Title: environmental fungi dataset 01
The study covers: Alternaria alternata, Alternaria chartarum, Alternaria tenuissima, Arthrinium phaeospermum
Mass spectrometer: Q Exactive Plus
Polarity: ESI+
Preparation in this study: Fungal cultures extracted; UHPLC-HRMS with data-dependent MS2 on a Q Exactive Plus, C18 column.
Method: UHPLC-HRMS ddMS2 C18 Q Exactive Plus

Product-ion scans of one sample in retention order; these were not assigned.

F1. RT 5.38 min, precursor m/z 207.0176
55.019	22
67.033	4
74.938	2
84.947	2
102.957	2
115.022	2
115.965	100
116.972	29
129.980	2
133.975	55
143.016	25
156.991	6
165.991	11
184.001	29

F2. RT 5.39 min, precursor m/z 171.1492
55.055	9
69.071	1
71.050	1
72.045	60
83.086	14
88.953	1
89.072	62
93.058	1
94.061	2
107.086	1
138.966	1
148.018	1
153.127	1
171.149	100

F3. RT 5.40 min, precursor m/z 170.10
55.935	1
65.039	1
88.969	1
92.050	13
93.058	20
128.951	9
146.962	8
153.070	1
170.097	100

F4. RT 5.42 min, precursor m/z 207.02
55.019	14
67.033	3
102.957	2
115.022	2
115.964	100
116.972	31
129.980	4
133.975	51
142.975	2
143.016	22
156.991	6
165.991	10
175.043	2
184.002	28

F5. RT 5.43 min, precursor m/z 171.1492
55.055	9
69.071	1
72.045	50
83.086	12
88.953	1
89.072	56
92.050	2
93.053	1
93.058	2
94.061	1
126.956	1
148.018	1
160.046	1
171.149	100

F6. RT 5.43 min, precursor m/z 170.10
55.935	2
65.040	1
92.050	12
93.058	20
128.951	8
146.961	7
153.070	1
170.097	100

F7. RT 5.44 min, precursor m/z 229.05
81.034	16
109.029	4
204.260	4
229.051	100

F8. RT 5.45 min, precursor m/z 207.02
55.019	16
74.938	2
102.956	1
115.022	2
115.964	100
116.972	32
129.980	2
133.975	48
142.975	2
143.016	21
156.990	9
165.991	12
175.042	2
184.002	32

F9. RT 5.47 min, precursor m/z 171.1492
55.055	10
69.071	1
72.045	52
83.086	15
88.953	1
89.072	55
93.053	1
93.058	1
94.061	2
97.008	1
144.967	1
148.019	1
171.149	100

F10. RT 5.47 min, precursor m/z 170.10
55.935	2
65.039	1
88.969	1
92.050	14
93.058	20
128.951	9
146.962	7
153.070	2
170.097	100

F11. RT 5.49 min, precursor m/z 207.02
55.019	21
98.962	2
115.021	2
115.965	100
116.972	27
119.016	1
129.980	3
133.975	51
142.975	3
143.016	21
156.991	8
165.991	10
184.002	31
207.018	2

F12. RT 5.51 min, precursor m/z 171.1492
55.055	10
69.071	2
72.045	54
83.086	15
89.072	62
93.058	1
94.061	3
97.102	1
135.117	1
153.091	1
171.149	100

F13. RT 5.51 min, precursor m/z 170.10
55.935	2
65.039	2
88.969	1
92.050	13
93.058	20
128.951	9
146.961	7
153.070	1
170.097	100

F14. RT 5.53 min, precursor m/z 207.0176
55.019	18
57.936	2
74.938	2
98.962	2
115.022	2
115.965	100
116.972	26
129.980	2
133.975	46
143.016	20
156.991	7
165.992	8
175.043	2
184.002	31

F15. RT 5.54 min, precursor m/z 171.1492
55.055	11
69.071	3
72.045	51
83.086	13
88.953	1
89.072	54
92.050	1
93.058	1
94.061	2
97.102	1
129.934	1
171.149	100

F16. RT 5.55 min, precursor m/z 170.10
55.935	2
67.036	1
92.050	13
93.058	21
128.951	8
146.961	7
148.978	1
153.070	1
170.097	100

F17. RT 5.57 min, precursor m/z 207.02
55.019	17
74.938	2
84.946	2
102.957	2
115.022	4
115.964	100
116.972	27
129.980	2
133.975	43
143.016	21
156.991	6
165.991	10
175.043	2
184.002	31

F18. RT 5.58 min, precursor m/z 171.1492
55.055	10
57.071	1
69.071	1
72.045	51
83.086	12
89.072	57
92.050	1
93.058	1
94.061	2
153.128	1
171.149	100

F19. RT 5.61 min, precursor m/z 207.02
55.019	17
74.938	2
98.962	2
102.957	2
115.021	2
115.965	100
116.972	26
129.980	4
133.975	45
138.980	2
143.016	21
156.991	7
165.991	8
184.002	26

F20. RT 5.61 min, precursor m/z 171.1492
55.055	9
69.070	3
72.045	55
81.071	1
83.086	14
89.072	57
92.050	1
93.053	1
93.058	1
94.061	1
95.086	1
107.086	1
153.127	1
171.149	100

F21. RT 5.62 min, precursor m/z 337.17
131.000	18
140.985	15
143.000	14
155.000	8
157.016	8
169.016	7
174.990	17
185.010	8
189.006	34
203.021	14
225.042	14
239.058	8
335.152	8
337.168	100

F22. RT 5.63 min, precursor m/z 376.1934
55.935	2
70.959	1
72.938	1
79.055	1
90.948	3
165.000	1
283.113	1
331.136	2
333.151	13
335.167	100
351.161	1
353.178	1
376.192	4

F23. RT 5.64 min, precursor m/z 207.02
55.019	17
67.055	4
81.071	6
95.086	4
109.101	4
115.964	100
116.972	27
133.102	4
133.975	50
143.016	20
156.991	8
165.991	9
184.002	26
189.164	8

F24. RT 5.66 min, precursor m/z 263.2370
67.055	33
81.071	49
91.055	10
93.070	13
95.086	46
105.070	11
109.102	26
121.102	13
123.117	15
133.101	12
135.117	10
147.117	12
245.227	45
263.237	100

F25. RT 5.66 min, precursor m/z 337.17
131.000	19
140.985	14
143.000	14
155.001	8
157.016	7
169.016	7
174.990	15
185.010	7
189.006	32
203.022	12
225.042	15
239.058	11
335.152	7
337.167	100

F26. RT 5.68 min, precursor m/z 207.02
55.019	19
81.071	3
95.086	2
102.957	2
115.964	100
116.972	26
129.980	4
133.975	47
142.975	2
143.016	18
156.991	7
165.991	11
184.002	32
189.165	5

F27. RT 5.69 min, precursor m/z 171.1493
55.055	9
69.071	3
72.045	53
83.086	12
88.953	1
89.072	60
92.050	1
93.058	1
94.061	1
107.086	1
135.117	1
153.127	1
171.149	100

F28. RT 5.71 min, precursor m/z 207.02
55.019	15
65.950	7
74.938	2
84.946	2
102.957	2
115.022	4
115.965	100
116.972	28
129.980	2
133.975	46
143.016	17
156.991	6
165.991	6
184.002	24

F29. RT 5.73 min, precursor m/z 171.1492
55.055	12
69.071	3
72.045	61
83.086	14
89.072	61
92.050	1
93.053	3
93.058	1
94.061	1
111.081	1
135.117	1
153.127	1
171.149	100

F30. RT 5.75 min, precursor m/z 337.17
116.985	4
131.000	15
140.985	9
143.000	12
155.000	5
174.990	14
185.011	4
189.006	37
203.021	11
225.042	9
239.057	10
253.074	5
335.151	9
337.168	100

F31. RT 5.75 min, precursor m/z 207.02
55.019	14
65.947	3
65.951	6
74.938	3
84.946	2
102.956	2
115.965	100
116.972	26
129.980	4
133.975	47
143.017	16
156.991	7
165.991	12
184.002	25

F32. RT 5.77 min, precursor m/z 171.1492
55.055	11
69.071	1
72.045	58
83.086	14
89.072	57
92.050	1
93.058	1
94.061	1
97.065	1
153.128	1
169.049	1
171.149	100

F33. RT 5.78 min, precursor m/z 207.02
55.019	13
74.938	2
84.946	2
115.021	2
115.964	100
116.972	26
129.980	2
133.975	47
138.980	2
142.975	2
143.016	19
156.991	7
165.991	11
184.002	29

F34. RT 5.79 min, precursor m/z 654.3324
57.071	6
83.050	23
109.029	4
147.118	10
260.322	5
337.025	6
457.101	5
525.181	21
581.241	65
637.307	100

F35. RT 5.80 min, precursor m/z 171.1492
55.055	9
57.071	1
69.071	3
72.045	57
81.071	1
83.086	14
89.072	58
92.050	1
93.053	2
93.058	1
94.061	1
135.117	1
171.149	100

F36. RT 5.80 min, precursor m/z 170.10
55.935	2
65.040	1
66.907	1
92.050	13
93.058	20
128.951	7
146.961	6
153.070	1
170.097	100

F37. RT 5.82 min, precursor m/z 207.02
55.019	14
74.938	2
98.962	2
102.957	2
115.022	2
115.964	100
116.972	30
129.980	4
133.975	54
138.980	2
143.016	17
156.991	7
165.991	11
184.002	27

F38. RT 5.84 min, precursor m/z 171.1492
55.055	10
69.070	2
72.045	55
83.086	14
89.072	61
93.053	1
94.062	1
107.086	1
109.102	1
143.086	1
171.149	100

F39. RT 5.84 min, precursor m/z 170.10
65.916	2
65.920	1
88.969	1
92.050	13
93.058	21
128.951	6
146.962	5
170.097	100

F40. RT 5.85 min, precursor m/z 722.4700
81.034	3
105.071	3
109.029	14
125.041	3
209.985	3
387.305	2
555.354	6
722.470	100

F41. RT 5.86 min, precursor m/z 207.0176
55.019	16
74.938	2
84.946	3
98.962	2
102.957	2
115.022	2
115.965	100
116.972	26
133.975	51
138.980	2
143.016	18
156.991	7
165.991	9
184.002	29

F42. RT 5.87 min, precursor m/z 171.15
55.055	8
69.071	3
72.045	54
83.086	12
89.072	58
92.050	1
94.061	1
136.890	1
153.127	1
171.149	100

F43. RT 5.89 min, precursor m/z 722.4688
57.071	3
109.029	12
416.704	3
555.352	5
722.469	100

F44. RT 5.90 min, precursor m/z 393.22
69.071	11
70.959	10
72.938	9
90.948	12
149.023	16
150.027	16
309.152	18
311.167	23
327.162	9
329.178	100
343.194	10
347.188	47
352.194	39
370.204	15

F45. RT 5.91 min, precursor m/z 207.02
55.019	19
74.938	3
84.946	2
102.957	2
115.021	2
115.965	100
116.972	31
129.980	3
133.975	47
142.975	2
143.017	24
156.991	6
165.991	12
184.002	33

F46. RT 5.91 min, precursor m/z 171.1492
55.055	8
65.964	1
69.071	1
71.050	1
72.045	51
83.086	11
89.072	59
92.050	1
93.053	1
93.058	1
94.061	1
105.141	1
171.149	100

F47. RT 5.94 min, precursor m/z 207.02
55.019	19
74.938	2
98.962	2
102.957	2
115.022	4
115.965	100
116.972	27
129.980	5
133.975	45
143.016	20
156.991	5
165.992	9
184.002	30
207.019	2

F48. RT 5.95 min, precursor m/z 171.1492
55.055	10
57.071	1
69.071	2
72.045	51
83.086	15
89.072	60
92.050	1
93.053	1
93.058	1
94.061	1
97.066	1
153.091	1
153.128	1
171.149	100

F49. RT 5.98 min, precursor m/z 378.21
55.019	2
55.055	2
70.959	5
72.938	7
90.948	8
143.016	3
144.994	2
165.000	2
333.151	2
335.168	28
337.183	79
355.193	100
369.205	4
378.210	6

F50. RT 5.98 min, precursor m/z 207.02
55.019	17
74.938	2
84.947	3
91.058	2
115.022	2
115.964	100
116.972	28
129.980	2
133.975	52
143.016	19
156.991	8
165.991	11
184.002	33
207.017	2

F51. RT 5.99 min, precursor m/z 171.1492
55.055	8
69.071	3
72.045	51
79.055	1
83.086	15
89.072	60
92.050	1
93.058	1
94.061	3
97.065	1
107.086	1
135.117	1
153.127	1
171.149	100

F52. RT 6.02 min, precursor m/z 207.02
55.019	14
74.939	2
98.962	2
102.956	2
115.022	2
115.964	100
116.972	29
129.980	6
133.975	52
142.975	2
143.016	18
156.991	7
165.991	13
184.002	28

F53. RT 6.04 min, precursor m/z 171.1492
55.055	10
69.071	3
72.045	54
83.086	14
89.072	58
93.058	1
94.061	2
112.934	1
140.143	1
171.149	100

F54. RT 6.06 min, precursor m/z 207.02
55.019	13
74.939	2
84.946	2
102.957	2
115.022	2
115.964	100
116.972	28
129.980	2
133.975	49
143.016	14
156.991	6
165.991	10
184.002	28
207.017	2

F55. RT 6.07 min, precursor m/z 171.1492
55.055	10
65.887	6
69.071	1
72.045	58
83.086	12
88.953	1
89.072	56
92.050	1
93.058	1
94.061	3
147.946	1
171.149	100

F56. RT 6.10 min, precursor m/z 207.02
55.019	15
74.938	2
84.946	2
98.962	2
115.965	100
116.972	30
129.980	6
133.975	49
142.975	2
143.016	17
156.991	8
165.991	14
175.043	2
184.002	30

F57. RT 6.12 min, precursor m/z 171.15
55.055	10
67.055	1
69.071	1
72.045	55
83.086	16
89.072	61
93.053	1
93.058	1
94.061	2
135.117	1
171.149	100

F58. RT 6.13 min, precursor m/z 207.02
55.019	14
66.910	6
81.071	2
102.957	2
115.022	3
115.965	100
116.972	31
119.016	2
129.980	2
133.975	43
143.017	17
156.991	7
165.991	9
184.002	28

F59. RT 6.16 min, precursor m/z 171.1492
55.055	8
57.071	1
69.071	1
72.045	54
83.086	14
89.072	57
90.082	1
93.058	3
94.061	3
95.086	1
171.149	100

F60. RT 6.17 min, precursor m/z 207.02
55.019	13
74.938	2
84.946	2
98.962	2
115.022	2
115.964	100
116.972	22
129.980	3
133.975	41
142.975	2
143.016	17
156.991	9
165.991	10
184.002	28
